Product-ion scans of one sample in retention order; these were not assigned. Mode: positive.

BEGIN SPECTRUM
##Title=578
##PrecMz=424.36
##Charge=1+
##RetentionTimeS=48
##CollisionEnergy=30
| Ion m/z | RA |
| ---: | ---: |
| 58.42 | 26 |
| 66.08 | 30 |
| 66.14 | 33 |
| 74.91 | 28 |
| 78.40 | 24 |
| 104.60 | 27 |
| 194.14 | 25 |
| 221.71 | 33 |
| 221.72 | 100 |
| 221.74 | 28 |
END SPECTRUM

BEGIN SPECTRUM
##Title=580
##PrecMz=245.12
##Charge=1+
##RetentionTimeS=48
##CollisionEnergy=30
| Ion m/z | RA |
| ---: | ---: |
| 58.84 | 36 |
| 62.66 | 36 |
| 88.72 | 42 |
| 98.19 | 36 |
| 99.86 | 39 |
| 100.95 | 43 |
| 171.06 | 38 |
| 196.35 | 39 |
| 210.28 | 41 |
| 225.08 | 100 |
END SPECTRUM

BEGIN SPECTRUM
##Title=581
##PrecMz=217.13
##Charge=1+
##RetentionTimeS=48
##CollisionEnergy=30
| Ion m/z | RA |
| ---: | ---: |
| 65.50 | 78 |
| 65.58 | 81 |
| 68.15 | 100 |
| 87.17 | 90 |
| 93.91 | 82 |
| 97.99 | 96 |
| 102.10 | 79 |
| 106.77 | 82 |
| 152.92 | 79 |
| 156.65 | 83 |
END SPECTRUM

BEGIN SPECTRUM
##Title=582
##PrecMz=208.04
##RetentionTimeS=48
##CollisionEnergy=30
| Ion m/z | RA |
| ---: | ---: |
| 51.71 | 86 |
| 54.21 | 85 |
| 67.66 | 100 |
| 74.66 | 94 |
| 78.59 | 86 |
| 80.67 | 99 |
| 87.61 | 90 |
| 90.25 | 97 |
| 99.89 | 97 |
| 116.90 | 86 |
END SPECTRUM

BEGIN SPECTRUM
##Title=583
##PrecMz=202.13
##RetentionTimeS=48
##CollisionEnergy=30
| Ion m/z | RA |
| ---: | ---: |
| 62.82 | 100 |
| 65.36 | 73 |
| 70.95 | 74 |
| 77.26 | 71 |
| 80.74 | 66 |
| 81.33 | 66 |
| 85.37 | 66 |
| 88.39 | 76 |
| 104.49 | 71 |
| 107.51 | 73 |
END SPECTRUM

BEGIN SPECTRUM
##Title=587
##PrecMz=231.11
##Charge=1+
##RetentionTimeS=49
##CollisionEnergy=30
| Ion m/z | RA |
| ---: | ---: |
| 62.86 | 32 |
| 68.10 | 34 |
| 71.10 | 31 |
| 111.51 | 27 |
| 118.95 | 28 |
| 128.07 | 28 |
| 135.43 | 28 |
| 165.48 | 28 |
| 223.77 | 100 |
| 227.96 | 28 |
END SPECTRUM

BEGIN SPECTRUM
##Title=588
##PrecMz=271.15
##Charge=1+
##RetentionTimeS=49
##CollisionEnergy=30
| Ion m/z | RA |
| ---: | ---: |
| 62.99 | 20 |
| 74.19 | 18 |
| 77.50 | 18 |
| 99.17 | 18 |
| 137.62 | 17 |
| 186.82 | 19 |
| 209.03 | 18 |
| 220.76 | 100 |
| 220.77 | 36 |
| 224.41 | 19 |
END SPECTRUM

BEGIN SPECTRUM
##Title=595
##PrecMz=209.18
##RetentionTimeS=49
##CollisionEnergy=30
| Ion m/z | RA |
| ---: | ---: |
| 54.92 | 83 |
| 65.67 | 100 |
| 65.78 | 81 |
| 68.38 | 95 |
| 71.22 | 100 |
| 77.62 | 83 |
| 92.93 | 82 |
| 131.90 | 81 |
| 175.38 | 84 |
| 191.92 | 86 |
END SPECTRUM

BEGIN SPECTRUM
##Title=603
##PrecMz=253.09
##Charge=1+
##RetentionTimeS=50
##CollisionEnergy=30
| Ion m/z | RA |
| ---: | ---: |
| 65.48 | 39 |
| 65.51 | 43 |
| 71.05 | 40 |
| 74.03 | 43 |
| 80.37 | 42 |
| 96.34 | 40 |
| 99.12 | 39 |
| 159.92 | 37 |
| 216.43 | 43 |
| 225.58 | 100 |
END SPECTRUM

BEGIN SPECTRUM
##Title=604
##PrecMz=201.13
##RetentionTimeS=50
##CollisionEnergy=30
| Ion m/z | RA |
| ---: | ---: |
| 62.90 | 93 |
| 62.90 | 88 |
| 66.78 | 78 |
| 68.13 | 86 |
| 68.15 | 90 |
| 68.37 | 95 |
| 88.56 | 88 |
| 91.78 | 99 |
| 102.90 | 94 |
| 122.09 | 100 |
END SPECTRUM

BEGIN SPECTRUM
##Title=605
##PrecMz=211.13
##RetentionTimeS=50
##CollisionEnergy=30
| Ion m/z | RA |
| ---: | ---: |
| 51.03 | 85 |
| 67.65 | 88 |
| 68.82 | 90 |
| 68.83 | 88 |
| 71.61 | 84 |
| 81.55 | 97 |
| 90.98 | 85 |
| 94.57 | 91 |
| 187.37 | 87 |
| 204.22 | 100 |
END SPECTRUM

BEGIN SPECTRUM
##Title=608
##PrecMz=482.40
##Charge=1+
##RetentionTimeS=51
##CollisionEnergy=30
| Ion m/z | RA |
| ---: | ---: |
| 63.94 | 50 |
| 74.58 | 43 |
| 77.25 | 44 |
| 91.23 | 45 |
| 103.87 | 44 |
| 144.11 | 45 |
| 148.98 | 45 |
| 222.47 | 100 |
| 222.48 | 57 |
| 301.49 | 53 |
END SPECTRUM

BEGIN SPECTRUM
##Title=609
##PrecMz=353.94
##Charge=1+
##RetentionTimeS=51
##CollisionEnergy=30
| Ion m/z | RA |
| ---: | ---: |
| 68.13 | 15 |
| 71.13 | 16 |
| 101.14 | 15 |
| 101.83 | 14 |
| 143.24 | 15 |
| 221.20 | 100 |
| 236.78 | 14 |
| 295.01 | 15 |
| 301.48 | 31 |
| 338.68 | 14 |
END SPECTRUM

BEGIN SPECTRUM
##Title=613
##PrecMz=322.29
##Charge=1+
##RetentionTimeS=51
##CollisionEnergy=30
| Ion m/z | RA |
| ---: | ---: |
| 54.63 | 27 |
| 60.82 | 25 |
| 68.52 | 38 |
| 78.40 | 30 |
| 134.01 | 30 |
| 167.22 | 31 |
| 178.85 | 32 |
| 223.85 | 100 |
| 263.45 | 35 |
END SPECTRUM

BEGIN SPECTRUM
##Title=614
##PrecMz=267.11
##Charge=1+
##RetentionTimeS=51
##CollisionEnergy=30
| Ion m/z | RA |
| ---: | ---: |
| 70.90 | 46 |
| 73.77 | 45 |
| 77.65 | 45 |
| 113.42 | 44 |
| 117.63 | 51 |
| 119.36 | 61 |
| 131.73 | 45 |
| 225.49 | 100 |
| 230.59 | 48 |
| 253.93 | 47 |
END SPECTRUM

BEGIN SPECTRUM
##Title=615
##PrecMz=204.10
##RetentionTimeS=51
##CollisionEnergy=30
| Ion m/z | RA |
| ---: | ---: |
| 53.02 | 77 |
| 68.71 | 100 |
| 68.82 | 89 |
| 93.66 | 76 |
| 126.44 | 95 |
| 140.92 | 81 |
| 171.87 | 81 |
END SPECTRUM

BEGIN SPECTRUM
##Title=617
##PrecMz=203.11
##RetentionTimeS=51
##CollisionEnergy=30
| Ion m/z | RA |
| ---: | ---: |
| 59.05 | 83 |
| 60.69 | 84 |
| 74.09 | 86 |
| 77.57 | 87 |
| 77.64 | 84 |
| 87.08 | 88 |
| 102.63 | 86 |
| 133.31 | 100 |
| 174.00 | 96 |
| 182.10 | 82 |
END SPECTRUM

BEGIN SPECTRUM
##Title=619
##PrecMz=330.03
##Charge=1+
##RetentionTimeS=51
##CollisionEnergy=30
| Ion m/z | RA |
| ---: | ---: |
| 74.82 | 59 |
| 93.41 | 49 |
| 132.11 | 55 |
| 210.89 | 56 |
| 219.29 | 50 |
| 222.77 | 60 |
| 222.79 | 100 |
| 225.03 | 63 |
| 237.75 | 51 |
| 301.50 | 67 |
END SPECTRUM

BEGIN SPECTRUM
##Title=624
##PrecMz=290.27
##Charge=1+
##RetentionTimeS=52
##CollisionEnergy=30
| Ion m/z | RA |
| ---: | ---: |
| 62.98 | 28 |
| 65.53 | 20 |
| 68.39 | 19 |
| 77.56 | 22 |
| 80.81 | 22 |
| 111.09 | 19 |
| 141.09 | 21 |
| 222.09 | 19 |
| 222.32 | 100 |
| 257.83 | 19 |
END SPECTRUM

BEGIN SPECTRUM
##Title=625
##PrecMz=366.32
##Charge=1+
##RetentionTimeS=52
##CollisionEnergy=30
| Ion m/z | RA |
| ---: | ---: |
| 71.05 | 17 |
| 71.05 | 18 |
| 102.64 | 18 |
| 133.62 | 18 |
| 152.06 | 17 |
| 221.50 | 100 |
| 227.42 | 16 |
| 245.14 | 19 |
| 301.48 | 18 |
| 301.49 | 32 |
END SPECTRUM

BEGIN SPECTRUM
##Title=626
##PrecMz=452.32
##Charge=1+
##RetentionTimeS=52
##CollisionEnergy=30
| Ion m/z | RA |
| ---: | ---: |
| 66.24 | 44 |
| 71.71 | 58 |
| 113.67 | 48 |
| 157.11 | 47 |
| 195.99 | 47 |
| 221.48 | 68 |
| 221.50 | 100 |
| 301.49 | 44 |
| 402.12 | 45 |
| 436.43 | 45 |
END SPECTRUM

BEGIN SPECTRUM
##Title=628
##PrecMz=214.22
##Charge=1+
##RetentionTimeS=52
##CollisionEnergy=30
| Ion m/z | RA |
| ---: | ---: |
| 62.94 | 100 |
| 68.15 | 88 |
| 71.04 | 90 |
| 74.09 | 81 |
| 79.75 | 78 |
| 84.59 | 82 |
| 153.38 | 97 |
| 159.37 | 82 |
| 165.61 | 81 |
| 167.33 | 88 |
END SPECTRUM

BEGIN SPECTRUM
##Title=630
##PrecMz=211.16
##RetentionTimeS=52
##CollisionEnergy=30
| Ion m/z | RA |
| ---: | ---: |
| 54.05 | 64 |
| 65.47 | 72 |
| 68.16 | 73 |
| 68.27 | 79 |
| 80.94 | 66 |
| 84.64 | 70 |
| 97.01 | 73 |
| 102.18 | 63 |
| 112.52 | 62 |
| 170.53 | 100 |
END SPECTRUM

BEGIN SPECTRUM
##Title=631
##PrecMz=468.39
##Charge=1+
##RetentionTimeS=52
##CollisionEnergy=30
| Ion m/z | RA |
| ---: | ---: |
| 66.14 | 23 |
| 80.99 | 25 |
| 93.19 | 23 |
| 147.67 | 26 |
| 188.12 | 24 |
| 221.36 | 28 |
| 221.38 | 100 |
| 238.98 | 23 |
| 301.49 | 31 |
| 332.03 | 24 |
END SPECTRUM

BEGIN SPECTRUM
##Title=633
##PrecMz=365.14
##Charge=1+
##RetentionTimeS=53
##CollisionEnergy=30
| Ion m/z | RA |
| ---: | ---: |
| 65.51 | 27 |
| 68.22 | 28 |
| 100.11 | 27 |
| 127.80 | 27 |
| 201.00 | 30 |
| 222.52 | 100 |
| 223.92 | 29 |
| 297.98 | 26 |
| 301.49 | 30 |
| 317.10 | 28 |
END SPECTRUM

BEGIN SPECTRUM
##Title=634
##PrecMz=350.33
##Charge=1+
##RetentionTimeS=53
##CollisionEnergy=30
| Ion m/z | RA |
| ---: | ---: |
| 65.44 | 51 |
| 68.13 | 55 |
| 102.10 | 80 |
| 121.62 | 50 |
| 156.34 | 49 |
| 171.52 | 52 |
| 173.81 | 52 |
| 224.82 | 100 |
| 224.83 | 83 |
| 250.78 | 49 |
END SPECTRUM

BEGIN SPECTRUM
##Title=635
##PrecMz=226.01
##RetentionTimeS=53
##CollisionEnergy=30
| Ion m/z | RA |
| ---: | ---: |
| 56.06 | 81 |
| 57.15 | 84 |
| 64.80 | 77 |
| 65.39 | 100 |
| 68.01 | 74 |
| 70.97 | 80 |
| 107.51 | 77 |
| 160.44 | 79 |
| 184.62 | 77 |
| 213.94 | 89 |
END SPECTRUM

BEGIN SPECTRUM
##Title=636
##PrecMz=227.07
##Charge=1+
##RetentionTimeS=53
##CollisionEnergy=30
| Ion m/z | RA |
| ---: | ---: |
| 50.67 | 15 |
| 62.88 | 14 |
| 65.53 | 15 |
| 68.09 | 15 |
| 71.03 | 15 |
| 80.76 | 17 |
| 108.04 | 14 |
| 153.67 | 14 |
| 173.74 | 16 |
| 220.96 | 100 |
END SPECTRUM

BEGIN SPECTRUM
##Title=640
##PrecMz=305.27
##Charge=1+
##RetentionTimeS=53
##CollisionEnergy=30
| Ion m/z | RA |
| ---: | ---: |
| 62.12 | 14 |
| 65.44 | 13 |
| 66.49 | 13 |
| 77.18 | 13 |
| 101.93 | 14 |
| 220.88 | 100 |
| 293.33 | 14 |
| 294.38 | 15 |
| 300.87 | 14 |
| 301.49 | 25 |
END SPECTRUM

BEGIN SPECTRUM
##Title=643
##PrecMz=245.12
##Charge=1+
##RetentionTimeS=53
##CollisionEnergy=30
| Ion m/z | RA |
| ---: | ---: |
| 69.61 | 26 |
| 74.19 | 24 |
| 74.38 | 23 |
| 74.49 | 25 |
| 106.99 | 24 |
| 111.76 | 26 |
| 175.63 | 24 |
| 221.10 | 100 |
| 221.11 | 56 |
| 230.78 | 27 |
END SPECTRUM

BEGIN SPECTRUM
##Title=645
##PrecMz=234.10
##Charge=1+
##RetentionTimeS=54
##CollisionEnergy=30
| Ion m/z | RA |
| ---: | ---: |
| 65.47 | 28 |
| 70.98 | 30 |
| 77.29 | 29 |
| 77.48 | 30 |
| 83.23 | 29 |
| 95.61 | 27 |
| 132.23 | 29 |
| 138.72 | 33 |
| 221.85 | 51 |
| 221.87 | 100 |
END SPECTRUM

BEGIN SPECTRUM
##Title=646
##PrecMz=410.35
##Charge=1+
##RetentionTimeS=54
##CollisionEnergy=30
| Ion m/z | RA |
| ---: | ---: |
| 62.86 | 35 |
| 65.48 | 36 |
| 71.02 | 42 |
| 74.07 | 45 |
| 84.53 | 43 |
| 106.49 | 39 |
| 221.73 | 100 |
| 221.74 | 70 |
| 301.49 | 72 |
| 306.65 | 42 |
END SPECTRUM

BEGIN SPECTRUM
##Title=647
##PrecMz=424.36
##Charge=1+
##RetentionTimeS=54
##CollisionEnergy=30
| Ion m/z | RA |
| ---: | ---: |
| 55.00 | 23 |
| 57.11 | 22 |
| 66.08 | 25 |
| 96.88 | 27 |
| 139.22 | 22 |
| 184.27 | 22 |
| 205.26 | 22 |
| 221.71 | 27 |
| 221.72 | 100 |
| 301.50 | 25 |
END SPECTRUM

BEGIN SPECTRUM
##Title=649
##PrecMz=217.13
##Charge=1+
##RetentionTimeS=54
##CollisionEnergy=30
| Ion m/z | RA |
| ---: | ---: |
| 62.89 | 69 |
| 68.07 | 100 |
| 69.13 | 72 |
| 71.10 | 95 |
| 73.76 | 88 |
| 80.69 | 83 |
| 80.87 | 75 |
| 91.48 | 70 |
| 101.20 | 74 |
| 116.46 | 88 |
END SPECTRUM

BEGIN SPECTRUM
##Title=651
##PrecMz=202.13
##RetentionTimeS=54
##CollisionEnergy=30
| Ion m/z | RA |
| ---: | ---: |
| 68.05 | 100 |
| 70.91 | 75 |
| 70.91 | 79 |
| 73.77 | 78 |
| 74.01 | 92 |
| 88.53 | 96 |
| 102.68 | 70 |
| 108.88 | 82 |
| 115.26 | 85 |
| 169.41 | 70 |
END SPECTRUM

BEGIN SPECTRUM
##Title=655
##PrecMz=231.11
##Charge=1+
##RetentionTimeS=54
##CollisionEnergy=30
| Ion m/z | RA |
| ---: | ---: |
| 65.42 | 38 |
| 71.09 | 39 |
| 97.28 | 37 |
| 97.41 | 37 |
| 98.93 | 39 |
| 127.85 | 37 |
| 150.95 | 37 |
| 165.62 | 36 |
| 223.77 | 100 |
| 223.78 | 47 |
END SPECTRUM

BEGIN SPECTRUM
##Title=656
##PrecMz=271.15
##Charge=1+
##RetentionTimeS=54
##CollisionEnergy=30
| Ion m/z | RA |
| ---: | ---: |
| 63.50 | 72 |
| 71.70 | 78 |
| 77.95 | 77 |
| 83.65 | 77 |
| 89.80 | 70 |
| 108.66 | 78 |
| 127.35 | 69 |
| 131.12 | 75 |
| 199.32 | 71 |
| 223.76 | 100 |
END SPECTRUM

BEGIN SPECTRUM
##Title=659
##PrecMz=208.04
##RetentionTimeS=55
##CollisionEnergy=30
| Ion m/z | RA |
| ---: | ---: |
| 61.14 | 84 |
| 63.51 | 100 |
| 64.44 | 76 |
| 71.90 | 79 |
| 85.37 | 89 |
| 85.41 | 96 |
| 93.50 | 89 |
| 93.95 | 87 |
| 121.12 | 81 |
| 188.88 | 78 |
END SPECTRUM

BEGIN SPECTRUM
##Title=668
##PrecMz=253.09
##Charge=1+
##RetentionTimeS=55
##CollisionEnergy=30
| Ion m/z | RA |
| ---: | ---: |
| 63.64 | 15 |
| 65.18 | 16 |
| 77.11 | 17 |
| 77.30 | 15 |
| 84.29 | 17 |
| 84.31 | 15 |
| 91.07 | 16 |
| 106.66 | 15 |
| 184.96 | 15 |
| 220.82 | 100 |
END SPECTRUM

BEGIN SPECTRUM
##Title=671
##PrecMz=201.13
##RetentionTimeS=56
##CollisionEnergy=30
| Ion m/z | RA |
| ---: | ---: |
| 60.64 | 95 |
| 63.03 | 94 |
| 65.49 | 90 |
| 65.52 | 95 |
| 65.66 | 95 |
| 68.20 | 95 |
| 112.17 | 100 |
| 115.26 | 96 |
| 135.31 | 92 |
| 183.49 | 88 |
END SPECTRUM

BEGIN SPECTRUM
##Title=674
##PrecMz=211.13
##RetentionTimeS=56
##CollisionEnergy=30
| Ion m/z | RA |
| ---: | ---: |
| 63.53 | 95 |
| 66.08 | 93 |
| 66.12 | 92 |
| 78.01 | 92 |
| 92.59 | 94 |
| 96.56 | 91 |
| 107.57 | 96 |
| 118.46 | 92 |
| 157.52 | 100 |
| 202.08 | 90 |
END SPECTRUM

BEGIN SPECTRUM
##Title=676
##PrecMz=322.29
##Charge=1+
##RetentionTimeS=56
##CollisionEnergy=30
| Ion m/z | RA |
| ---: | ---: |
| 64.00 | 29 |
| 71.09 | 33 |
| 77.52 | 31 |
| 111.88 | 27 |
| 112.19 | 29 |
| 129.85 | 30 |
| 150.71 | 30 |
| 222.48 | 100 |
| 263.77 | 26 |
| 301.49 | 37 |
END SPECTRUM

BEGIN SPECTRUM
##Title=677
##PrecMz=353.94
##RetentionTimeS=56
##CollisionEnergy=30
| Ion m/z | RA |
| ---: | ---: |
| 65.49 | 32 |
| 71.14 | 32 |
| 73.77 | 31 |
| 86.51 | 32 |
| 133.71 | 32 |
| 173.36 | 36 |
| 222.39 | 100 |
| 222.41 | 43 |
| 301.48 | 33 |
| 301.49 | 39 |
END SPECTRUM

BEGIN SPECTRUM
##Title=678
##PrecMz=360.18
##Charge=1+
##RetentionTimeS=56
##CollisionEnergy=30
| Ion m/z | RA |
| ---: | ---: |
| 53.71 | 56 |
| 65.44 | 60 |
| 65.49 | 55 |
| 73.98 | 78 |
| 84.42 | 54 |
| 165.00 | 55 |
| 225.32 | 56 |
| 225.33 | 100 |
| 225.48 | 61 |
| 225.86 | 57 |
END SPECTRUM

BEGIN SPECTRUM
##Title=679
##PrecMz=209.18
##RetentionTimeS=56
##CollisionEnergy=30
| Ion m/z | RA |
| ---: | ---: |
| 62.89 | 100 |
| 63.97 | 80 |
| 68.13 | 87 |
| 103.55 | 85 |
| 126.20 | 83 |
| 128.71 | 93 |
| 136.72 | 89 |
| 144.90 | 83 |
| 154.95 | 88 |
| 159.46 | 86 |
END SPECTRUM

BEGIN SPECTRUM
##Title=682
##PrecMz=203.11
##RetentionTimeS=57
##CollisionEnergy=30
| Ion m/z | RA |
| ---: | ---: |
| 62.86 | 100 |
| 62.91 | 69 |
| 65.40 | 86 |
| 65.45 | 78 |
| 70.96 | 90 |
| 92.70 | 73 |
| 94.36 | 70 |
| 99.24 | 79 |
| 120.21 | 69 |
| 180.27 | 81 |
END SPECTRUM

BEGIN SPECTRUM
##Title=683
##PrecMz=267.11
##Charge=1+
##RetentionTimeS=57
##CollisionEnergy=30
| Ion m/z | RA |
| ---: | ---: |
| 52.85 | 77 |
| 63.59 | 77 |
| 66.03 | 100 |
| 68.76 | 81 |
| 71.78 | 77 |
| 86.87 | 95 |
| 134.76 | 86 |
| 174.03 | 84 |
| 223.84 | 93 |
| 223.85 | 79 |
END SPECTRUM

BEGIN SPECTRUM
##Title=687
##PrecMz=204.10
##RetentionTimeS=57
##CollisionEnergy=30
| Ion m/z | RA |
| ---: | ---: |
| 54.94 | 90 |
| 65.44 | 89 |
| 65.46 | 87 |
| 71.00 | 96 |
| 74.16 | 86 |
| 77.27 | 86 |
| 77.45 | 91 |
| 84.51 | 91 |
| 156.02 | 100 |
| 180.73 | 86 |
END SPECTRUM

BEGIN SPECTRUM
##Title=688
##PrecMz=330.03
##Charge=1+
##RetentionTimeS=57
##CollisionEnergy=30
| Ion m/z | RA |
| ---: | ---: |
| 66.08 | 45 |
| 98.23 | 47 |
| 130.68 | 51 |
| 184.13 | 49 |
| 208.02 | 46 |
| 222.78 | 100 |
| 222.79 | 56 |
| 225.01 | 48 |
| 301.49 | 63 |
| 316.25 | 50 |
END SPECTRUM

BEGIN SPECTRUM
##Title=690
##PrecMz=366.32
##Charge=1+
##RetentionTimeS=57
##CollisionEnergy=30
| Ion m/z | RA |
| ---: | ---: |
| 70.03 | 16 |
| 71.17 | 22 |
| 84.86 | 20 |
| 88.63 | 16 |
| 109.71 | 19 |
| 221.50 | 100 |
| 264.31 | 23 |
| 289.09 | 18 |
| 301.49 | 36 |
| 304.14 | 17 |
END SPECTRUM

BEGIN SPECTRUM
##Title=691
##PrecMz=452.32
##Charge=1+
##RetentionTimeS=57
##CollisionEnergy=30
| Ion m/z | RA |
| ---: | ---: |
| 51.35 | 35 |
| 54.95 | 35 |
| 91.07 | 37 |
| 153.59 | 34 |
| 220.98 | 34 |
| 223.42 | 100 |
| 290.63 | 33 |
| 301.49 | 42 |
| 301.99 | 34 |
| 415.77 | 34 |
END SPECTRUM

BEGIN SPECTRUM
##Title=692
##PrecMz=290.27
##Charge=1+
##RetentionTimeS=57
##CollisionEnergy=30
| Ion m/z | RA |
| ---: | ---: |
| 63.48 | 45 |
| 63.56 | 45 |
| 66.10 | 50 |
| 85.24 | 59 |
| 123.03 | 49 |
| 139.30 | 51 |
| 217.52 | 45 |
| 223.41 | 100 |
| 225.02 | 70 |
| 225.03 | 56 |
END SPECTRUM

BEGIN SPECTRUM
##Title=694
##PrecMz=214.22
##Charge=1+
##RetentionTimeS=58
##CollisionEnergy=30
| Ion m/z | RA |
| ---: | ---: |
| 52.45 | 72 |
| 71.01 | 76 |
| 77.34 | 87 |
| 77.80 | 72 |
| 87.86 | 75 |
| 102.10 | 100 |
| 112.52 | 63 |
| 143.16 | 78 |
| 170.27 | 67 |
| 208.97 | 70 |
END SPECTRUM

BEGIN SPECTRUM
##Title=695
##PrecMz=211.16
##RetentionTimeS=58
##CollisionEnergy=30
| Ion m/z | RA |
| ---: | ---: |
| 52.78 | 78 |
| 68.15 | 100 |
| 71.01 | 88 |
| 71.07 | 81 |
| 71.09 | 80 |
| 74.07 | 90 |
| 77.35 | 86 |
| 79.47 | 80 |
| 109.91 | 80 |
| 152.35 | 91 |
END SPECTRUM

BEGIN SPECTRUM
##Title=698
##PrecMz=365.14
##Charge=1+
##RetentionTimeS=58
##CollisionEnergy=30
| Ion m/z | RA |
| ---: | ---: |
| 50.38 | 32 |
| 77.33 | 33 |
| 80.76 | 31 |
| 82.89 | 32 |
| 92.79 | 45 |
| 185.08 | 32 |
| 229.76 | 34 |
| 275.90 | 33 |
| 301.49 | 100 |
| 302.31 | 37 |
END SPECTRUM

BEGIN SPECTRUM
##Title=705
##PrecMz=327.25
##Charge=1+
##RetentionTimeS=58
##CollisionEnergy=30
| Ion m/z | RA |
| ---: | ---: |
| 53.06 | 33 |
| 56.20 | 32 |
| 59.73 | 33 |
| 68.31 | 32 |
| 68.77 | 32 |
| 114.37 | 31 |
| 190.15 | 32 |
| 222.81 | 53 |
| 222.83 | 100 |
| 251.60 | 39 |
END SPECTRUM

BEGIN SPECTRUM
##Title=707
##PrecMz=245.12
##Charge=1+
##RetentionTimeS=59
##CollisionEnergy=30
| Ion m/z | RA |
| ---: | ---: |
| 62.89 | 27 |
| 68.18 | 27 |
| 77.33 | 31 |
| 77.38 | 26 |
| 78.97 | 25 |
| 111.93 | 30 |
| 168.70 | 27 |
| 223.25 | 28 |
| 223.27 | 100 |
| 234.89 | 28 |
END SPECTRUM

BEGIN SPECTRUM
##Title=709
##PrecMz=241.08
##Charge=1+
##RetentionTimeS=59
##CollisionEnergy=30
| Ion m/z | RA |
| ---: | ---: |
| 60.32 | 50 |
| 60.93 | 51 |
| 77.29 | 52 |
| 77.38 | 52 |
| 113.83 | 52 |
| 124.42 | 52 |
| 133.29 | 55 |
| 158.48 | 50 |
| 223.31 | 100 |
| 235.62 | 54 |
END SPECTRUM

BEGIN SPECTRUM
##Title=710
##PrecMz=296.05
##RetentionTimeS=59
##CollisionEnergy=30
| Ion m/z | RA |
| ---: | ---: |
| 56.08 | 51 |
| 81.15 | 48 |
| 97.39 | 58 |
| 113.17 | 55 |
| 137.61 | 47 |
| 191.94 | 51 |
| 223.16 | 100 |
| 223.17 | 90 |
| 249.24 | 51 |
| 291.50 | 53 |
END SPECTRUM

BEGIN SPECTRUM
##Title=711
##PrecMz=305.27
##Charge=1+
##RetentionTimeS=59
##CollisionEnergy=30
| Ion m/z | RA |
| ---: | ---: |
| 52.92 | 51 |
| 63.47 | 49 |
| 66.02 | 58 |
| 81.46 | 55 |
| 122.21 | 52 |
| 138.37 | 53 |
| 223.15 | 100 |
| 223.17 | 52 |
| 230.67 | 48 |
| 301.49 | 90 |
END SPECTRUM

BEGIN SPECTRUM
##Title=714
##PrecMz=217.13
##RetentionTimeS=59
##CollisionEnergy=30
| Ion m/z | RA |
| ---: | ---: |
| 52.72 | 79 |
| 60.49 | 86 |
| 62.88 | 81 |
| 65.46 | 86 |
| 74.16 | 85 |
| 97.02 | 91 |
| 107.51 | 78 |
| 149.15 | 100 |
| 192.81 | 78 |
| 210.97 | 91 |
END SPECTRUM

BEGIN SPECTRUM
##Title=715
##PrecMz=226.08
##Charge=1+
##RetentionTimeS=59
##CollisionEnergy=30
| Ion m/z | RA |
| ---: | ---: |
| 50.98 | 49 |
| 62.72 | 48 |
| 86.50 | 54 |
| 99.25 | 49 |
| 115.26 | 49 |
| 116.47 | 50 |
| 146.21 | 52 |
| 167.94 | 54 |
| 223.97 | 85 |
| 223.98 | 100 |
END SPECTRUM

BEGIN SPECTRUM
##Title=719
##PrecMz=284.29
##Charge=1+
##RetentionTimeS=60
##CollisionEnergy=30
| Ion m/z | RA |
| ---: | ---: |
| 52.19 | 31 |
| 58.42 | 32 |
| 62.92 | 36 |
| 64.42 | 32 |
| 65.39 | 35 |
| 71.07 | 33 |
| 110.80 | 31 |
| 111.09 | 36 |
| 123.45 | 36 |
| 223.71 | 100 |
END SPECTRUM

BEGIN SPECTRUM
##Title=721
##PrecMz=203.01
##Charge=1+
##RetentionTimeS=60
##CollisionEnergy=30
| Ion m/z | RA |
| ---: | ---: |
| 52.26 | 79 |
| 60.52 | 92 |
| 62.34 | 81 |
| 68.09 | 100 |
| 70.90 | 77 |
| 70.99 | 88 |
| 111.08 | 79 |
| 161.25 | 76 |
| 183.56 | 77 |
| 199.19 | 81 |
END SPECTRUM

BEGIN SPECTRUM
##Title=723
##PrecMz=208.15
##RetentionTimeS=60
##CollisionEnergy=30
| Ion m/z | RA |
| ---: | ---: |
| 55.93 | 73 |
| 61.07 | 74 |
| 62.77 | 81 |
| 70.62 | 79 |
| 78.03 | 75 |
| 93.97 | 88 |
| 99.62 | 79 |
| 101.34 | 100 |
| 143.51 | 81 |
END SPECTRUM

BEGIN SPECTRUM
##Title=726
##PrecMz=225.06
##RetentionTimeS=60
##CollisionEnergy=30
| Ion m/z | RA |
| ---: | ---: |
| 68.10 | 100 |
| 68.13 | 87 |
| 68.19 | 90 |
| 69.88 | 91 |
| 74.03 | 85 |
| 97.09 | 82 |
| 99.63 | 79 |
| 112.12 | 76 |
| 185.13 | 87 |
| 189.25 | 86 |
END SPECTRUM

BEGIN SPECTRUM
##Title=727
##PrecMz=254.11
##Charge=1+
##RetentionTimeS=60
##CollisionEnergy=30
| Ion m/z | RA |
| ---: | ---: |
| 52.76 | 30 |
| 62.84 | 32 |
| 68.13 | 31 |
| 74.09 | 26 |
| 97.31 | 28 |
| 102.09 | 30 |
| 184.51 | 26 |
| 217.72 | 28 |
| 223.16 | 100 |
| 225.56 | 27 |
END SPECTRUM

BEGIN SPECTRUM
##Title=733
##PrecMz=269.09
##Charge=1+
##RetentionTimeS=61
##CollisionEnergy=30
| Ion m/z | RA |
| ---: | ---: |
| 62.97 | 56 |
| 65.50 | 64 |
| 71.01 | 62 |
| 71.08 | 58 |
| 74.15 | 69 |
| 77.39 | 59 |
| 77.43 | 59 |
| 103.38 | 56 |
| 118.85 | 56 |
| 225.23 | 100 |
END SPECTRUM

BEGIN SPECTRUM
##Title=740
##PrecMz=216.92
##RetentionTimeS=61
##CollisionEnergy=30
| Ion m/z | RA |
| ---: | ---: |
| 58.32 | 100 |
| 60.52 | 92 |
| 68.21 | 97 |
| 71.09 | 99 |
| 74.13 | 90 |
| 100.41 | 94 |
| 102.09 | 88 |
| 131.49 | 96 |
| 153.57 | 90 |
| 212.35 | 89 |
END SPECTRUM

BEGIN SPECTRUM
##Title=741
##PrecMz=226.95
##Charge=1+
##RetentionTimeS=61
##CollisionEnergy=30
| Ion m/z | RA |
| ---: | ---: |
| 56.77 | 47 |
| 66.33 | 50 |
| 72.38 | 46 |
| 73.76 | 47 |
| 81.65 | 45 |
| 102.95 | 45 |
| 131.22 | 45 |
| 142.92 | 58 |
| 174.59 | 57 |
| 224.79 | 100 |
END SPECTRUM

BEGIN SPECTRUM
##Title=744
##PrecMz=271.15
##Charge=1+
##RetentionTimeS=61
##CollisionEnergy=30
| Ion m/z | RA |
| ---: | ---: |
| 54.66 | 42 |
| 68.16 | 47 |
| 71.07 | 51 |
| 92.21 | 52 |
| 95.89 | 43 |
| 97.56 | 43 |
| 102.10 | 47 |
| 152.15 | 49 |
| 172.88 | 47 |
| 225.59 | 100 |
END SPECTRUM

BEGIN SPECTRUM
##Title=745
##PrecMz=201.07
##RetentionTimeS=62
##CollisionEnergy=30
| Ion m/z | RA |
| ---: | ---: |
| 64.73 | 83 |
| 70.89 | 86 |
| 97.30 | 100 |
| 121.97 | 87 |
| 131.57 | 87 |
| 144.61 | 94 |
| 162.32 | 87 |
| 170.43 | 87 |
| 188.54 | 89 |
| 192.70 | 88 |
END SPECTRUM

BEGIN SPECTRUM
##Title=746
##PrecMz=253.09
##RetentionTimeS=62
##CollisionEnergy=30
| Ion m/z | RA |
| ---: | ---: |
| 65.29 | 23 |
| 65.35 | 22 |
| 66.94 | 20 |
| 70.94 | 22 |
| 104.57 | 21 |
| 124.33 | 20 |
| 213.59 | 26 |
| 222.46 | 100 |
| 253.36 | 27 |
END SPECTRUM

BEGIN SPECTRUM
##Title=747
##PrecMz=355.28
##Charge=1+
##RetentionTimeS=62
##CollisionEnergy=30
| Ion m/z | RA |
| ---: | ---: |
| 66.06 | 26 |
| 66.23 | 25 |
| 68.76 | 23 |
| 71.63 | 27 |
| 185.49 | 23 |
| 188.91 | 22 |
| 222.45 | 100 |
| 258.33 | 24 |
| 301.49 | 37 |
| 338.46 | 23 |
END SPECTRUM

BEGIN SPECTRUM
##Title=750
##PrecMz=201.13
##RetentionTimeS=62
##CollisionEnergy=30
| Ion m/z | RA |
| ---: | ---: |
| 51.40 | 100 |
| 59.73 | 90 |
| 93.59 | 97 |
| 98.49 | 93 |
| 102.10 | 89 |
| 123.92 | 93 |
| 155.23 | 85 |
| 166.00 | 92 |
| 168.22 | 92 |
| 174.71 | 87 |
END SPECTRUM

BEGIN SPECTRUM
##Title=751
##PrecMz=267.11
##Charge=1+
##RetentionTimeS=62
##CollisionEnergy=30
| Ion m/z | RA |
| ---: | ---: |
| 51.78 | 33 |
| 58.91 | 35 |
| 63.26 | 34 |
| 68.09 | 38 |
| 77.83 | 33 |
| 84.38 | 32 |
| 182.58 | 36 |
| 225.20 | 100 |
| 231.16 | 38 |
| 236.19 | 32 |
END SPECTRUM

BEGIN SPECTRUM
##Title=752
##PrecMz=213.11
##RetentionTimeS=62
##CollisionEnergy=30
| Ion m/z | RA |
| ---: | ---: |
| 62.80 | 80 |
| 62.82 | 79 |
| 66.65 | 85 |
| 74.00 | 90 |
| 74.04 | 100 |
| 91.83 | 99 |
| 107.27 | 85 |
| 108.80 | 84 |
| 110.91 | 92 |
| 132.55 | 97 |
END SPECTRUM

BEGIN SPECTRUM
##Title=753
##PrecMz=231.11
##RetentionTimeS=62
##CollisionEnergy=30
| Ion m/z | RA |
| ---: | ---: |
| 63.42 | 70 |
| 63.46 | 100 |
| 68.70 | 82 |
| 68.70 | 65 |
| 74.65 | 61 |
| 112.94 | 63 |
| 117.02 | 62 |
| 202.87 | 63 |
| 207.21 | 62 |
| 224.68 | 96 |
END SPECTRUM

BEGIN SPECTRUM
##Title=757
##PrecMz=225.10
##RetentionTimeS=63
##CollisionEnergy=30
| Ion m/z | RA |
| ---: | ---: |
| 63.52 | 24 |
| 65.42 | 22 |
| 68.18 | 26 |
| 68.19 | 29 |
| 68.67 | 23 |
| 70.81 | 23 |
| 77.36 | 25 |
| 84.55 | 21 |
| 99.84 | 23 |
| 222.33 | 100 |
END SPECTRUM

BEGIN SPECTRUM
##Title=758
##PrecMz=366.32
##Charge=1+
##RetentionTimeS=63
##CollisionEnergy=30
| Ion m/z | RA |
| ---: | ---: |
| 50.76 | 28 |
| 58.08 | 28 |
| 65.37 | 25 |
| 71.85 | 26 |
| 75.94 | 28 |
| 92.62 | 26 |
| 195.05 | 27 |
| 222.60 | 100 |
| 263.59 | 27 |
| 329.18 | 30 |
END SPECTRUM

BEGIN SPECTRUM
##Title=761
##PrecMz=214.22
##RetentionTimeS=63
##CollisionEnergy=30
| Ion m/z | RA |
| ---: | ---: |
| 62.83 | 98 |
| 62.99 | 99 |
| 65.09 | 92 |
| 73.13 | 93 |
| 89.42 | 94 |
| 92.77 | 94 |
| 107.96 | 100 |
| 141.39 | 93 |
| 165.90 | 100 |
| 200.82 | 93 |
END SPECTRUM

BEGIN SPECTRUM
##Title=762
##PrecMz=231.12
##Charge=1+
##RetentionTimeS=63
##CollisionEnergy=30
| Ion m/z | RA |
| ---: | ---: |
| 54.83 | 33 |
| 56.05 | 37 |
| 56.08 | 36 |
| 65.35 | 36 |
| 68.18 | 36 |
| 94.15 | 35 |
| 101.75 | 33 |
| 133.65 | 36 |
| 142.99 | 44 |
| 224.49 | 100 |
END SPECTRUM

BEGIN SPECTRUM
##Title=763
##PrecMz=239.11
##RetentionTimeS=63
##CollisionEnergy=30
| Ion m/z | RA |
| ---: | ---: |
| 51.65 | 48 |
| 65.42 | 53 |
| 77.22 | 42 |
| 79.10 | 49 |
| 83.31 | 43 |
| 92.72 | 51 |
| 93.97 | 43 |
| 132.17 | 49 |
| 224.33 | 56 |
| 224.34 | 100 |
END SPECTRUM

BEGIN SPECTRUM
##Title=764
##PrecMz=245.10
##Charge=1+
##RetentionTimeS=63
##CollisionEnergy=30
| Ion m/z | RA |
| ---: | ---: |
| 58.25 | 27 |
| 69.53 | 32 |
| 70.98 | 30 |
| 73.99 | 32 |
| 74.40 | 34 |
| 77.24 | 33 |
| 92.68 | 31 |
| 134.35 | 29 |
| 188.77 | 29 |
| 222.90 | 100 |
END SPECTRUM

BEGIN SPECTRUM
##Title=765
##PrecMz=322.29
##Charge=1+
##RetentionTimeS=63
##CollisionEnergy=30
| Ion m/z | RA |
| ---: | ---: |
| 52.49 | 32 |
| 65.95 | 32 |
| 68.71 | 36 |
| 74.65 | 31 |
| 222.89 | 100 |
| 222.90 | 33 |
| 281.03 | 31 |
| 284.05 | 40 |
| 301.49 | 43 |
| 315.69 | 33 |
END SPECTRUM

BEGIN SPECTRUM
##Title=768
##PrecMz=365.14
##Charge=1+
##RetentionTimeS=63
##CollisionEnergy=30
| Ion m/z | RA |
| ---: | ---: |
| 71.20 | 53 |
| 72.20 | 50 |
| 72.31 | 51 |
| 73.97 | 55 |
| 77.19 | 51 |
| 84.62 | 51 |
| 175.20 | 50 |
| 185.96 | 52 |
| 225.14 | 100 |
| 225.15 | 72 |
END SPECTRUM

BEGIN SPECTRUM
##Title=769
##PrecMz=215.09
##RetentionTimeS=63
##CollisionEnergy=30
| Ion m/z | RA |
| ---: | ---: |
| 54.24 | 77 |
| 58.17 | 77 |
| 62.60 | 81 |
| 62.79 | 72 |
| 74.88 | 100 |
| 77.15 | 77 |
| 97.10 | 83 |
| 130.69 | 100 |
| 149.86 | 72 |
| 171.45 | 74 |
END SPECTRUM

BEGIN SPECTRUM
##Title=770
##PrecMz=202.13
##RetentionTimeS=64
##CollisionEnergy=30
| Ion m/z | RA |
| ---: | ---: |
| 62.86 | 87 |
| 70.34 | 96 |
| 71.06 | 100 |
| 74.11 | 84 |
| 119.41 | 87 |
| 127.62 | 87 |
| 127.80 | 94 |
| 150.54 | 93 |
| 155.74 | 89 |
| 183.77 | 87 |
END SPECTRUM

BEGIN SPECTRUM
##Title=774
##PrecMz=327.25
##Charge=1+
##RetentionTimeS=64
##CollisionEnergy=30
| Ion m/z | RA |
| ---: | ---: |
| 60.44 | 41 |
| 62.17 | 46 |
| 65.39 | 49 |
| 68.17 | 40 |
| 70.92 | 41 |
| 70.97 | 43 |
| 98.75 | 41 |
| 140.58 | 43 |
| 224.34 | 100 |
| 232.55 | 45 |
END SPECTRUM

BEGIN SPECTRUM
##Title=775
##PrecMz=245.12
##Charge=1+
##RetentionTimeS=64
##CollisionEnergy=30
| Ion m/z | RA |
| ---: | ---: |
| 50.41 | 58 |
| 70.89 | 59 |
| 88.01 | 58 |
| 93.59 | 70 |
| 154.48 | 65 |
| 170.59 | 64 |
| 194.24 | 59 |
| 197.60 | 77 |
| 225.58 | 81 |
| 225.60 | 100 |
END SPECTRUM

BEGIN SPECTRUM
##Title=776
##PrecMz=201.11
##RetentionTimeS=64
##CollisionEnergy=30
| Ion m/z | RA |
| ---: | ---: |
| 60.75 | 83 |
| 62.68 | 78 |
| 62.77 | 76 |
| 65.38 | 76 |
| 68.04 | 78 |
| 70.95 | 100 |
| 77.22 | 73 |
| 95.07 | 75 |
| 100.43 | 73 |
| 142.62 | 82 |
END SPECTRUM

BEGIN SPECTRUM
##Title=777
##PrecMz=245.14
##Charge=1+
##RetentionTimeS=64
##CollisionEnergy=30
| Ion m/z | RA |
| ---: | ---: |
| 65.97 | 36 |
| 66.56 | 35 |
| 68.64 | 36 |
| 74.58 | 35 |
| 81.52 | 38 |
| 105.02 | 40 |
| 159.58 | 39 |
| 211.20 | 39 |
| 224.33 | 100 |
| 224.34 | 35 |
END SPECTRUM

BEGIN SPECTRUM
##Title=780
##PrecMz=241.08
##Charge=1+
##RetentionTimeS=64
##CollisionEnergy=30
| Ion m/z | RA |
| ---: | ---: |
| 68.10 | 53 |
| 92.79 | 58 |
| 109.13 | 56 |
| 109.37 | 50 |
| 126.43 | 58 |
| 173.68 | 47 |
| 198.36 | 48 |
| 204.09 | 47 |
| 225.32 | 100 |
| 225.33 | 75 |
END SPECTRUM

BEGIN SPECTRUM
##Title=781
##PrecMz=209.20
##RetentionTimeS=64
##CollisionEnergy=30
| Ion m/z | RA |
| ---: | ---: |
| 59.91 | 73 |
| 60.73 | 76 |
| 65.41 | 66 |
| 65.43 | 68 |
| 71.00 | 100 |
| 74.23 | 75 |
| 90.34 | 77 |
| 114.35 | 72 |
| 115.26 | 85 |
| 196.68 | 82 |
END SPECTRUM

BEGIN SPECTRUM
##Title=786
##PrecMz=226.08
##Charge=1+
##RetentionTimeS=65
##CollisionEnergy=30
| Ion m/z | RA |
| ---: | ---: |
| 62.87 | 57 |
| 68.07 | 61 |
| 77.63 | 56 |
| 80.75 | 55 |
| 110.32 | 56 |
| 134.63 | 68 |
| 151.10 | 59 |
| 223.97 | 100 |
| 223.99 | 87 |
| 225.78 | 60 |
END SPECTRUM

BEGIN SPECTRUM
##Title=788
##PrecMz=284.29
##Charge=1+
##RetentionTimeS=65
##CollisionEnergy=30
| Ion m/z | RA |
| ---: | ---: |
| 62.81 | 35 |
| 65.34 | 39 |
| 68.22 | 38 |
| 84.95 | 40 |
| 92.61 | 37 |
| 107.35 | 38 |
| 113.20 | 36 |
| 174.07 | 41 |
| 182.37 | 34 |
| 224.74 | 100 |
END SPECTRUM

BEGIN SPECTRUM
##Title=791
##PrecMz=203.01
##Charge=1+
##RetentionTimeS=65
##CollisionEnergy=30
| Ion m/z | RA |
| ---: | ---: |
| 60.53 | 83 |
| 61.90 | 73 |
| 65.47 | 100 |
| 71.03 | 85 |
| 73.77 | 77 |
| 76.93 | 71 |
| 91.93 | 78 |
| 102.30 | 75 |
| 116.15 | 75 |
| 124.18 | 75 |
END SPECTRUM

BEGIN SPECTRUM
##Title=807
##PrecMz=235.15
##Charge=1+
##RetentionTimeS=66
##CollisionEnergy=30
| Ion m/z | RA |
| ---: | ---: |
| 54.62 | 26 |
| 56.52 | 28 |
| 56.77 | 34 |
| 61.09 | 29 |
| 67.58 | 28 |
| 87.51 | 39 |
| 114.64 | 33 |
| 170.25 | 37 |
| 177.55 | 40 |
| 224.58 | 100 |
END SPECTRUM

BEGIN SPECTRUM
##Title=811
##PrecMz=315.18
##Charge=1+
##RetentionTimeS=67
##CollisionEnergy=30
| Ion m/z | RA |
| ---: | ---: |
| 71.12 | 21 |
| 71.28 | 24 |
| 72.87 | 21 |
| 90.63 | 21 |
| 178.47 | 21 |
| 221.61 | 100 |
| 221.62 | 33 |
| 255.16 | 21 |
| 301.48 | 32 |
| 315.15 | 23 |
END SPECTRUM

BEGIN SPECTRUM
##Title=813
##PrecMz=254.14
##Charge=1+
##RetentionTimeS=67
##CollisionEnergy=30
| Ion m/z | RA |
| ---: | ---: |
| 63.47 | 56 |
| 63.74 | 56 |
| 66.05 | 68 |
| 68.75 | 59 |
| 86.86 | 60 |
| 132.64 | 55 |
| 170.25 | 61 |
| 195.85 | 66 |
| 202.56 | 58 |
| 224.12 | 100 |
END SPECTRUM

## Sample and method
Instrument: Thermo Q Exactive HF-X Orbitrap
Preparation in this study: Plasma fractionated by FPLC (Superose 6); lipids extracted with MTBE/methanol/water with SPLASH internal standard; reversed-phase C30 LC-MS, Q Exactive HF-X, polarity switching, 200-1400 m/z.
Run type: pooled QC
Method: reversed phase C30, polarity switching
Sample: chromatography: Reversed phase; Thermo Accucore C30 (150 x 2.1 mm, 2.6 µm); sec fraction: QC Pool; sample source: Plasma VLDL Fraction
Study: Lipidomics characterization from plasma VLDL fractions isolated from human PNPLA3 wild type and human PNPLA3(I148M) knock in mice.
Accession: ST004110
